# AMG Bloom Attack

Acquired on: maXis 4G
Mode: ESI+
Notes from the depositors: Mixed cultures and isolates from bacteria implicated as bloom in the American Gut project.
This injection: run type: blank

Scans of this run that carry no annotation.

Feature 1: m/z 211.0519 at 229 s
{"mz_array": [86.058,93.020,98.017,99.033,114.041,123.034,124.975,131.871,136.023,137.003,138.067,138.964,139.066,140.973,153.988,154.006,166.949,178.029,183.065,186.822,187.022,187.978,194.027,205.989,211.052], "intensity_array": [11,3,7,2,2,2,2,2,4,2,3,2,2,3,3,9,2,2,4,1,5,4,4,3,100]}

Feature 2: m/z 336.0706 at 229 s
{"mz_array": [85.063,91.013,95.036,110.025,118.996,122.990,130.050,130.908,136.017,137.017,146.980,154.977,155.076,164.983,170.909,171.036,173.952,182.001,183.006,200.008,218.026,229.055,240.955,243.051,244.024,258.023,264.011,266.995,274.031,274.969,284.978,292.989,302.042,302.986,312.972,336.075], "intensity_array": [15,7,4,5,18,16,5,4,98,6,5,6,13,42,5,5,5,100,4,7,4,4,4,5,4,4,4,5,10,5,8,5,6,5,5,14]}

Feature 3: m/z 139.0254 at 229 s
{"mz_array": [81.993,82.030,102.926,103.006,109.027,121.025,122.028,139.025], "intensity_array": [9,7,14,4,8,55,7,100]}

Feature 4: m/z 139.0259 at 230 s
{"mz_array": [94.024,96.020,98.945,103.910,104.002,108.026,113.057,121.021,139.025], "intensity_array": [12,10,5,5,6,5,5,16,100]}

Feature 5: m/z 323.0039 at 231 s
{"mz_array": [84.906,85.067,102.010,113.024,116.019,132.827,140.840,144.969,156.008,170.993,175.044,179.024,194.933,199.015,212.066,226.975,240.002,244.033,251.014,253.984,266.975,274.959,276.023,279.094,297.937,299.277,316.944,317.959,323.005], "intensity_array": [5,7,6,7,7,6,6,8,4,8,5,5,7,4,6,7,7,6,25,8,7,9,17,4,6,6,6,6,100]}

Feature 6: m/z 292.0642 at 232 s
{"mz_array": [103.007,109.053,120.028,121.030,127.056,130.991,166.014,167.018], "intensity_array": [2,4,89,5,10,3,100,8]}

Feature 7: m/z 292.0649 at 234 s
{"mz_array": [80.911,93.029,120.028,121.018,121.031,127.058,129.036,130.991,148.017,148.996,165.013,165.811,165.924,166.014,169.962,176.939,176.960,197.037,199.987,210.958,220.961,225.064,227.962,233.002,233.032,245.024,246.076,246.944,249.933,254.841,262.991,264.744,282.937,286.963,290.149], "intensity_array": [4,9,92,5,5,9,6,6,4,12,2,5,4,100,6,5,6,5,4,4,4,4,6,4,7,4,6,4,4,6,4,5,5,4,10]}

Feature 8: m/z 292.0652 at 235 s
{"mz_array": [79.021,82.987,105.021,116.014,120.029,122.019,130.995,146.997,148.998,150.846,153.954,159.022,166.014,167.028,211.055,214.969,219.973,226.996,229.809,234.011,235.227,245.003,251.019,261.000,262.929,262.984,279.003], "intensity_array": [12,8,5,12,63,16,11,12,12,10,13,7,100,13,6,6,13,9,8,10,12,15,7,11,10,7,13]}

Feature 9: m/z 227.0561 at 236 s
{"mz_array": [80.014,84.922,85.066,90.935,102.926,110.929,114.976,121.020,136.065,139.027,139.049,143.892,143.939,163.885,169.020,181.017,181.871,182.074,184.993,185.049,187.040,197.025,206.981,211.001,211.032,221.061,227.055], "intensity_array": [14,5,4,4,3,5,8,12,5,9,4,4,6,4,5,9,4,5,6,6,4,13,6,7,6,8,100]}

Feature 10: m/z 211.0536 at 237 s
{"mz_array": [86.059,87.013,98.018,111.002,114.038,120.025,126.932,137.995,138.069,141.008,142.999,150.875,153.019,154.009,155.085,168.002,183.071,186.948,191.990,195.028,204.887,211.054], "intensity_array": [13,3,12,2,1,1,2,1,7,2,2,2,2,7,3,2,3,2,2,2,2,100]}

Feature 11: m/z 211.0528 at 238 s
{"mz_array": [86.057,86.078,98.017,100.032,114.043,118.016,122.035,123.035,127.041,131.889,138.071,139.071,140.085,143.012,148.880,154.011,155.016,155.086,163.036,163.075,166.050,181.059,182.937,183.067,184.070,184.986,194.037,211.054], "intensity_array": [13,2,13,3,4,3,3,2,3,3,9,1,2,3,2,2,2,10,3,2,2,2,2,15,2,4,8,100]}

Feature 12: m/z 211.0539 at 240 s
{"mz_array": [86.061,98.019,112.988,114.040,115.045,115.956,138.068,141.008,142.918,154.008,155.013,164.037,165.070,167.084,168.004,176.984,178.948,183.071,184.055,184.077,211.054], "intensity_array": [21,8,4,3,4,3,11,6,3,11,4,3,3,2,4,6,4,10,3,7,100]}

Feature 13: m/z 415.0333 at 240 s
{"mz_array": [91.013,107.038,110.998,119.034,120.037,129.000,135.022,136.026], "intensity_array": [2,4,3,100,16,4,11,3]}

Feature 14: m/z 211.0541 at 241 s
{"mz_array": [84.917,86.030,86.059,98.018,114.045,122.019,125.934,138.065,149.873,153.001,154.011,158.030,176.945,176.997,180.014,182.047,183.080,184.066,194.022,211.055], "intensity_array": [1,2,17,17,2,2,2,4,2,2,6,2,2,2,2,2,4,2,1,100]}

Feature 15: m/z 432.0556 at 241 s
{"mz_array": [83.012,86.968,91.013,95.010,102.993,107.039,108.045,115.006,119.034,120.037,121.079,133.004,135.022,136.005,136.022,144.021,146.968,147.003,160.989,169.013,181.027,197.044,235.004,235.944,252.002,273.054,276.023,281.019,319.668,321.791,335.915,359.809,405.074,414.981,415.030,416.040], "intensity_array": [4,3,3,3,2,15,5,2,100,14,2,10,55,3,3,3,3,4,2,2,2,3,3,3,2,3,4,13,3,2,3,2,2,3,17,3]}

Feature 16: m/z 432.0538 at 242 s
{"mz_array": [83.014,86.060,87.063,91.015,107.041,110.998,115.006,119.035,120.037,129.000,130.943,133.001,133.050,135.024,136.014,136.032,147.006,172.970,187.024,208.046,210.989,216.020,218.031,219.964,244.080,263.028,281.014,287.026,299.983,302.993,309.045,353.921,393.965,415.031,416.050,421.063], "intensity_array": [4,8,4,4,16,9,3,100,9,4,3,4,4,44,5,4,6,3,3,4,4,4,5,5,3,7,14,4,4,4,4,4,4,11,3,4]}

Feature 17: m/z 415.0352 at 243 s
{"mz_array": [83.011,107.038,119.035,120.038,128.999,135.023,229.056,415.035], "intensity_array": [2,3,100,11,2,16,2,3]}

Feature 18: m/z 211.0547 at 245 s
{"mz_array": [86.060,98.017,114.043,115.044,125.042,135.123,137.035,138.043,138.071,140.881,154.009,155.087,158.871,183.072,183.955,184.078,186.801,193.021,204.961,207.921,211.054], "intensity_array": [9,5,5,2,1,2,2,2,7,2,9,3,2,10,1,2,3,3,2,2,100]}

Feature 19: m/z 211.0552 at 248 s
{"mz_array": [86.060,87.066,98.018,104.990,110.964,114.038,125.932,126.043,127.882,137.005,138.070,151.030,154.010,156.038,160.944,169.914,170.829,182.040,183.075,211.057], "intensity_array": [13,2,8,2,2,2,1,2,2,2,5,3,9,2,2,2,1,2,10,100]}

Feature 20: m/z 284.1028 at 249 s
{"mz_array": [84.046,86.047,86.061,87.063,88.062,96.998,99.945,107.038,116.021,132.027,132.047,133.011,133.044,135.058,153.063,181.998,185.947,205.876,206.964,210.820,213.898,216.018,220.888,223.991,227.986,233.112,241.186,245.016,254.026,263.917,274.978,278.935], "intensity_array": [11,17,66,12,10,12,9,9,23,14,100,12,7,20,8,12,12,10,10,11,9,7,10,7,8,11,12,5,7,10,10,7]}

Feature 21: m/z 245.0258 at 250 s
{"mz_array": [80.911,84.011,98.014,120.029,124.032,143.913,153.001,154.010,160.007,161.944,169.022,172.038,179.935,181.026,183.018,206.056,209.108,210.771,213.985,217.046,227.110,229.013,230.818,243.026,245.024], "intensity_array": [8,5,9,44,17,9,11,24,8,21,4,6,8,9,7,6,8,10,10,12,9,11,8,5,100]}

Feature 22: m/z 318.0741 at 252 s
{"mz_array": [74.900,96.880,115.039,120.030,120.940,121.033,123.000,126.997,131.000,141.044,148.987,156.013,166.015,166.985,167.024,183.048,186.985,189.993,196.041,251.046,252.007,255.801,266.930,268.881,270.793,277.946,278.963,294.988,308.781], "intensity_array": [7,7,6,100,6,6,5,11,7,6,4,5,59,3,8,3,8,4,5,4,16,3,7,8,5,7,9,5,6]}

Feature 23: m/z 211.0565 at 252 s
{"mz_array": [86.060,96.040,98.014,105.899,110.028,125.019,134.912,137.016,139.073,139.990,141.043,153.043,154.011,155.013,161.935,164.014,173.017,183.071,184.071,199.009,211.056], "intensity_array": [14,3,3,3,2,2,4,3,3,2,5,3,19,3,3,2,3,5,3,3,100]}

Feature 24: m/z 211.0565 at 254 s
{"mz_array": [86.059,98.019,113.013,124.025,125.912,126.027,127.034,132.008,132.911,138.018,139.958,148.053,152.023,152.083,153.007,155.096,161.010,164.014,166.055,169.001,169.055,170.929,179.989,183.027,183.071,194.040,194.952,204.931,205.844,205.952,207.024,209.043,211.057], "intensity_array": [8,13,2,2,2,3,2,3,3,3,3,2,3,2,2,2,2,2,2,2,2,2,2,3,14,2,2,2,3,2,2,3,100]}

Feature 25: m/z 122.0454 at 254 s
{"mz_array": [105.026,106.029,122.046], "intensity_array": [100,10,34]}

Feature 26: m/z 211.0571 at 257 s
{"mz_array": [84.923,86.057,98.021,113.025,114.045,117.981,137.013,138.069,139.998,140.929,141.042,154.010,155.093,159.956,160.946,166.058,168.984,183.074,184.076,190.807,192.978,194.037,196.015,211.057], "intensity_array": [2,9,18,2,8,3,3,5,3,4,3,11,2,3,2,3,3,16,3,2,2,5,4,100]}

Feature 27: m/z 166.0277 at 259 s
{"mz_array": [84.926,118.984,120.030,124.013,124.036,125.023,126.002,132.938,143.939,147.032,149.011,150.017,150.049,161.939,166.026], "intensity_array": [81,16,76,20,100,19,16,11,9,10,9,16,9,6,48]}

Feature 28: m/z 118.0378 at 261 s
{"mz_array": [76.901,87.914,96.955,118.036], "intensity_array": [15,4,5,100]}

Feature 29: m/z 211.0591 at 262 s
{"mz_array": [84.927,86.044,86.061,98.021,111.979,114.040,128.037,137.019,138.072,139.073,154.012,164.012,165.036,168.935,169.009,171.909,182.995,183.051,185.002,190.850,192.095,193.120,194.039,211.057], "intensity_array": [3,2,14,8,2,3,2,2,5,3,8,3,2,2,2,2,2,4,2,2,2,1,1,100]}

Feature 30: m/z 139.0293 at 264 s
{"mz_array": [84.993,90.911,95.028,97.033,98.021,109.031,110.029,111.008,112.919,114.924,120.987,121.026,135.890,135.957,139.029], "intensity_array": [5,5,10,6,7,7,7,6,7,5,7,10,6,6,100]}

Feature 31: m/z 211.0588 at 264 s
{"mz_array": [82.041,84.924,86.044,86.060,87.069,98.019,99.025,125.937,138.072,151.035,153.006,154.009,162.045,168.881,183.071,192.060,211.060], "intensity_array": [2,2,3,15,2,7,5,3,4,2,2,9,2,1,3,2,100]}

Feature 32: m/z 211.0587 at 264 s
{"mz_array": [83.062,86.020,86.061,87.059,98.020,98.946,101.981,104.021,122.037,138.071,151.015,153.005,154.010,155.024,155.140,164.941,167.087,182.940,183.042,183.074,184.069,197.028,211.058], "intensity_array": [1,1,23,1,5,1,2,2,2,3,1,2,4,3,1,1,4,2,1,8,2,1,100]}

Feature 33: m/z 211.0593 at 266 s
{"mz_array": [82.030,86.062,98.021,114.054,125.021,126.048,126.076,127.038,131.880,133.913,138.054,138.074,140.040,147.058,149.008,149.921,151.035,153.001,153.993,154.011,155.015,155.091,168.020,169.027,170.019,173.027,174.958,183.076,186.946,211.059], "intensity_array": [3,17,20,6,3,4,5,4,4,4,4,15,3,3,5,3,3,4,5,13,5,7,4,3,5,5,3,9,3,100]}

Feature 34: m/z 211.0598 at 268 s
{"mz_array": [80.017,84.045,86.063,97.045,97.062,98.019,114.043,120.963,125.026,138.076,143.944,150.007,154.010,155.078,162.923,167.096,168.009,183.023,183.073,187.922,192.030,194.041,195.037,211.059], "intensity_array": [6,3,21,4,2,10,3,3,3,5,4,3,9,4,4,4,5,2,8,4,4,7,4,100]}

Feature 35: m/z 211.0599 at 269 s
{"mz_array": [82.032,83.038,86.062,114.047,115.048,127.040,138.044,138.075,143.950,154.011,155.069,155.095,164.021,168.006,171.008,183.079,186.063,211.060], "intensity_array": [4,5,39,9,6,15,3,14,4,12,9,8,4,4,4,8,7,100]}

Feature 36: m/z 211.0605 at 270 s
{"mz_array": [86.062,89.074,96.997,98.020,114.045,116.950,126.073,127.037,130.950,137.027,138.072,138.982,148.883,152.921,154.015,154.980,166.022,170.003,171.018,175.026,183.071,184.083,187.041,194.042,211.061], "intensity_array": [11,3,3,9,2,2,3,2,1,3,7,3,2,2,5,3,2,2,3,2,10,5,2,3,100]}

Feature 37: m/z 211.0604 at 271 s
{"mz_array": [86.062,98.020,99.027,100.025,109.034,110.026,114.032,114.047,119.002,124.012,127.037,138.071,145.935,150.965,154.012,155.094,180.850,183.071,190.886,195.013,211.061], "intensity_array": [12,5,2,1,2,2,1,4,3,2,3,7,1,2,11,4,1,4,3,1,100]}

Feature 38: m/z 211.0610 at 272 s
{"mz_array": [76.901,83.050,86.062,87.059,98.017,110.027,112.042,114.059,122.047,126.054,126.082,127.032,135.963,137.017,138.071,139.074,150.977,154.014,155.022,155.092,156.012,166.007,166.033,167.946,168.010,168.066,169.030,174.023,183.075,184.076,185.116,187.003,190.996,207.043,211.061], "intensity_array": [2,3,5,2,1,5,2,4,2,2,2,1,2,2,4,1,1,6,1,4,3,2,2,1,2,1,2,2,11,2,2,5,2,2,100]}

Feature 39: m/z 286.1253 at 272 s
{"mz_array": [84.918,85.064,86.062,87.064,95.046,104.037,111.076,116.026,118.026,120.025,132.050,132.075,133.063,136.875,155.026,155.081,156.077,171.999,175.034,178.064,191.042,199.039,200.929,209.989,211.014,224.049,239.813,242.999,244.989,246.777,249.954,251.054,256.738,262.936,284.042,286.123], "intensity_array": [2,7,66,7,5,2,3,4,2,2,100,3,3,3,2,14,3,3,4,2,2,2,4,2,2,2,2,2,4,2,3,9,3,2,2,5]}

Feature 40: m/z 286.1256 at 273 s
{"mz_array": [74.901,85.067,86.062,87.064,95.047,109.055,110.034,116.024,116.941,120.036,132.050,132.161,133.053,137.076,155.081,157.088,171.944,178.061,179.945,195.995,196.929,198.006,203.000,217.971,225.104,234.984,244.048,252.019], "intensity_array": [4,7,89,19,6,4,6,9,4,5,100,3,12,6,16,4,3,5,5,3,3,3,5,5,5,6,3,4]}
